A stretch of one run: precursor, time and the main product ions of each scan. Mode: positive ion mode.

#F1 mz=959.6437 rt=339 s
m/e	rel_int
451.316	22
469.328	37
470.332	25
473.299	36
489.294	108
490.297	33
491.310	1000
492.313	333
493.319	82

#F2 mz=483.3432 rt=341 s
m/e	rel_int
95.057	36
105.043	34
107.060	31
109.075	32
119.060	35
121.077	65
133.078	44
135.094	77
145.078	83
147.094	42
149.075	31
161.112	64
163.127	32
177.143	49
187.130	77
205.142	62
215.127	50
217.141	50
233.139	1000
234.142	163
235.149	53
259.157	39
285.172	78
301.203	33
327.222	59
437.335	31
465.332	37
483.343	120

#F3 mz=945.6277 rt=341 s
m/e	rel_int
437.299	35
451.317	23
452.319	23
469.327	87
470.332	98
471.333	32
477.295	382
478.298	119
489.294	94
490.298	35
491.310	1000
492.313	319
493.317	69

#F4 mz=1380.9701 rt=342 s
m/e	rel_int
391.293	50
409.304	127
410.308	30
419.289	96
420.292	29
437.300	608
438.304	184
439.307	33
455.311	1000
456.314	277
457.318	53
472.339	116
473.342	37
477.294	940
478.297	200

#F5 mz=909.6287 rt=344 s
m/e	rel_int
95.059	56
133.077	43
233.138	61
267.164	47
285.173	48
309.215	64
311.188	56
391.294	196
392.293	48
401.283	45
409.305	199
410.313	86
419.291	284
420.292	97
437.300	1000
438.189	43
438.306	298
439.280	56
439.306	62
451.314	44
453.297	63
455.309	288
456.320	62
457.223	76
459.237	70
469.329	88
470.330	53
491.314	52

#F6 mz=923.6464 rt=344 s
m/e	rel_int
233.139	171
285.174	173
286.179	39
325.206	36
391.294	66
409.302	106
410.303	37
419.287	131
420.296	37
423.318	98
424.323	32
433.305	62
434.310	34
437.300	453
438.304	156
451.315	378
452.317	126
453.324	70
455.309	163
456.316	31
457.229	104
457.325	50
459.243	51
469.327	1000
470.330	360
471.336	64
479.270	44
491.307	32

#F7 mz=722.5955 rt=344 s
m/e	rel_int
144.080	20
236.135	117
237.135	8
442.348	67
443.353	21
460.358	353
461.362	122
462.361	11
480.363	37
481.369	14
491.310	31
498.375	148
499.379	51
722.595	1000

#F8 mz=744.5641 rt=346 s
m/e	rel_int
184.055	1000
185.057	54
600.507	38
657.508	243
658.510	117
670.538	38
744.572	186

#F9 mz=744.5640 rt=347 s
m/e	rel_int
184.055	1000
185.058	61
600.503	37
657.506	201
658.511	105
659.515	26
670.540	39
744.572	174

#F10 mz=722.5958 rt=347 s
m/e	rel_int
144.079	16
162.091	10
236.135	133
237.138	14
442.350	52
443.349	17
460.359	385
461.362	106
462.363	18
480.364	36
481.371	21
498.375	134
499.379	38
500.380	9
621.482	11
622.485	9
722.595	1000

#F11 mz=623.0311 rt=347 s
m/e	rel_int
274.919	41
289.933	50
331.944	75
351.951	74
393.964	169
413.970	120
415.965	113
455.983	182
457.977	65
475.989	180
477.986	317
478.990	51
540.004	936
541.006	94
558.015	268
623.032	1000

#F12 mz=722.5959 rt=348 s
m/e	rel_int
144.082	18
162.091	8
236.135	127
237.138	16
442.349	51
443.352	16
460.359	307
461.360	96
462.368	19
480.364	42
481.371	12
492.316	7
498.375	116
499.379	37
500.387	11
599.497	7
621.481	11
622.490	7
719.473	8
722.596	1000

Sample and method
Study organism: Several mushrooms species
Acquired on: impact HD
Run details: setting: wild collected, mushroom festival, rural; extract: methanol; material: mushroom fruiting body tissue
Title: Mount Pisgah Mushrooms 2019 Samples
Accession: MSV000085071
